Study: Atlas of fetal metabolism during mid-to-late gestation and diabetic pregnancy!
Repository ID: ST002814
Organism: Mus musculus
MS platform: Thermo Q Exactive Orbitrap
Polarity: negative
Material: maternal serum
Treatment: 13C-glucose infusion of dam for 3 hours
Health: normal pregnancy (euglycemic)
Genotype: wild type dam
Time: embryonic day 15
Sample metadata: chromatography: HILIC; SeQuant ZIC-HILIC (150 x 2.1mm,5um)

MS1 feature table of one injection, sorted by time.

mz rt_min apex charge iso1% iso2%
94.9912 0.49 1.5e4 - - -
184.9251 0.55 1.0e4 - - -
184.9528 0.66 2.6e4 - - -
169.0856 0.66 1.3e4 - - -
167.0521 1.01 2.3e4 - - -
94.9914 1.06 1.6e4 - - -
316.1386 1.06 1.0e4 - - -
182.9810 1.12 3.4e4 - - -
173.9561 1.12 2.0e4 - - -
172.9564 1.17 1.9e5 - - -
343.0620 1.17 2.4e4 - - -
182.9459 1.23 4.7e4 - - -
182.9560 1.29 9.9e4 - - -
182.9782 1.29 3.8e4 - - -
184.9422 1.29 1.4e4 - - -
465.3021 1.39 4.3e5 - - -
857.5148 1.39 3.8e5 - - -
335.1510 1.44 4.2e5 - - -
485.2334 1.44 3.7e5 3 120 -
469.2478 1.44 3.4e5 - - -
637.3041 1.44 2.9e5 - - -
96.2853 1.44 2.4e5 - - -
77.4777 1.44 2.2e5 - - -
395.3878 1.44 2.1e5 - - -
255.2582 1.48 4.0e5 - - -
367.3566 1.48 3.7e5 - - -
121.3208 1.48 3.6e5 - - -
485.5544 1.48 2.9e5 - - -
297.2780 1.48 2.6e5 - - -
255.1780 1.53 4.6e5 - - -
239.0585 1.53 4.0e5 - - -
470.2552 1.53 4.0e5 - - -
309.2784 1.53 3.8e5 - - -
249.1484 1.53 3.4e5 - - -
326.1455 1.53 2.8e5 - - -
294.2795 1.53 2.4e5 - - -
486.5712 1.53 1.9e5 - - -
70.8158 1.53 1.5e5 - - -
90.9517 1.53 1.1e5 - - -
279.1797 1.58 4.4e5 - - -
307.2746 1.58 3.4e5 - - -
281.1236 1.58 3.4e5 - - -
281.1946 1.58 3.1e5 - - -
256.1899 1.58 3.0e5 - - -
254.2029 1.58 2.9e5 - - -
310.3108 1.58 2.8e5 - - -
414.2110 1.58 2.6e5 - - -
235.1693 1.58 2.3e5 - - -
182.9347 1.58 1.8e5 - - -
313.1633 1.62 4.2e5 - - -
215.1639 1.62 4.1e5 - - -
412.1876 1.62 3.9e5 - - -
239.1276 1.62 3.6e5 - - -
243.1953 1.62 3.4e5 - - -
255.1743 1.62 3.2e5 - - -
70.3167 1.62 3.0e5 - - -
281.2978 1.62 3.0e5 - - -
195.1376 1.62 2.9e5 - - -
429.1536 1.62 2.8e5 - - -
336.3260 1.62 2.0e5 - - -
412.1748 1.67 4.5e5 - - -
183.1375 1.67 4.4e5 - - -
168.9878 1.67 3.7e5 - - -
313.2370 1.67 3.5e5 - - -
204.1016 1.67 3.3e5 - - -
252.2319 1.67 2.7e5 - - -
270.1699 1.67 2.6e5 - - -
258.2410 1.67 2.4e5 - - -
323.2690 1.67 2.4e5 - - -
209.1533 1.67 2.2e5 - - -
233.1536 1.67 2.1e5 - - -
619.2869 1.67 2.1e5 - - -
290.2107 1.67 1.7e5 - - -
165.0393 1.71 4.6e5 - - -
209.1170 1.71 4.2e5 - - -
498.2868 1.71 4.1e5 - - -
210.1485 1.71 3.3e5 - - -
239.1390 1.71 2.7e5 - - -
257.1384 1.71 2.6e5 - - -
226.1437 1.71 2.5e5 - - -
199.1326 1.71 2.2e5 - - -
240.1595 1.71 1.9e5 - - -
200.1277 1.76 4.4e5 - - -
311.2216 1.76 4.4e5 - - -
500.2755 1.76 4.2e5 - - -
357.1698 1.76 3.3e5 - - -
249.0312 1.76 3.2e5 - - -
227.1276 1.76 2.9e5 - - -
358.1854 1.76 2.8e5 - - -
512.2661 1.76 2.8e5 - - -
184.1328 1.76 2.7e5 - - -
254.2916 1.76 2.5e5 - - -
119.0485 1.76 2.2e5 - - -
476.2757 1.76 2.0e5 - - -
225.1120 1.76 1.9e5 - - -
433.1489 1.81 4.4e5 - - -
159.1373 1.81 3.5e5 - - -
278.2006 1.81 3.2e5 - - -
279.1227 1.81 2.9e5 - - -
349.2370 1.81 2.5e5 - - -
